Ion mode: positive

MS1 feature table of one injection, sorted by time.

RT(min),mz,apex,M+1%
17.16,612.183,4.4e1,-
17.17,593.558,1.2e2,-
17.17,561.501,1.1e2,-
17.17,659.520,1.0e2,-
17.17,644.483,7.7e1,-
17.17,418.327,3.6e1,-
17.17,519.442,1.1e2,-
17.17,415.300,1.1e2,-
17.17,539.515,1.0e2,-
17.17,380.322,9.8e1,-
17.17,533.360,6.6e1,-
17.17,460.365,5.7e1,-
17.18,699.581,1.2e2,-
17.18,565.534,1.2e2,-
17.18,541.430,6.6e1,-
17.18,514.423,6.0e1,-
17.18,403.303,5.1e1,-
17.18,427.391,4.1e1,-
17.19,358.256,4.4e1,-
17.19,611.184,4.2e1,-
17.20,366.316,1.2e2,-
17.20,464.412,8.3e1,-
17.20,450.396,8.2e1,-
17.20,649.627,7.5e1,-
17.20,704.681,7.3e1,-
17.20,754.649,6.3e1,-
17.20,352.302,4.9e1,-
17.20,706.487,4.3e1,-
17.20,369.312,4.2e1,-
17.21,766.547,1.2e2,-
17.21,493.435,1.2e2,-
17.21,558.476,1.2e2,-
17.21,273.167,1.1e2,-
17.21,624.626,1.0e2,-
17.21,513.406,9.9e1,-
17.21,685.423,9.4e1,-
17.21,732.500,8.6e1,-
17.21,102.092,7.5e1,-
17.21,597.606,5.1e1,-
17.21,795.552,4.6e1,-
17.21,842.664,4.1e1,-
17.22,593.563,1.1e2,-
17.22,423.346,1.0e2,-
17.22,544.467,1.0e2,-
17.22,530.445,9.8e1,-
17.22,736.543,8.0e1,-
17.22,745.551,5.4e1,-
17.22,368.310,4.5e1,-
17.22,229.142,4.1e1,-
17.23,585.478,1.2e2,-
17.23,499.393,1.0e2,-
17.23,393.316,9.2e1,-
17.23,569.466,9.0e1,-
17.23,541.435,8.5e1,-
17.23,712.598,8.1e1,-
17.23,397.339,7.6e1,-
17.23,514.411,7.4e1,-
17.23,706.701,5.9e1,-
17.23,371.271,5.8e1,-
17.23,392.294,5.8e1,-
17.23,555.549,5.7e1,-
17.23,413.275,5.5e1,-
17.23,383.327,5.2e1,-
17.23,215.126,4.4e1,-
17.23,519.449,1.2e2,-
17.23,616.564,1.2e2,-
17.23,689.553,9.9e1,-
17.23,629.521,9.8e1,-
17.23,425.369,9.3e1,-
17.23,712.613,9.3e1,-
17.23,647.601,8.8e1,-
17.23,489.333,8.5e1,-
17.23,644.483,6.4e1,-
17.23,581.482,6.2e1,-
17.23,570.582,5.8e1,-
17.23,789.601,5.2e1,-
17.23,555.561,4.3e1,-
17.23,251.187,3.4e1,-
17.23,382.326,3.3e1,-
17.24,518.451,1.2e2,-
17.24,455.379,1.2e2,-
17.24,461.369,9.8e1,-
17.24,467.413,9.2e1,-
17.24,516.421,8.7e1,-
17.24,420.330,8.4e1,-
17.24,447.344,8.2e1,-
17.24,719.533,6.7e1,-
17.24,717.546,5.9e1,-
17.24,732.699,5.0e1,-
17.24,195.126,4.7e1,-
17.24,793.540,4.4e1,-
17.25,525.505,9.4e1,-
17.25,393.314,9.2e1,-
17.25,429.313,8.8e1,-
17.25,583.466,8.4e1,-
17.25,453.403,7.9e1,-
17.25,436.374,7.2e1,-
17.25,686.637,7.1e1,-
17.25,788.602,5.8e1,-
17.25,527.528,4.6e1,-
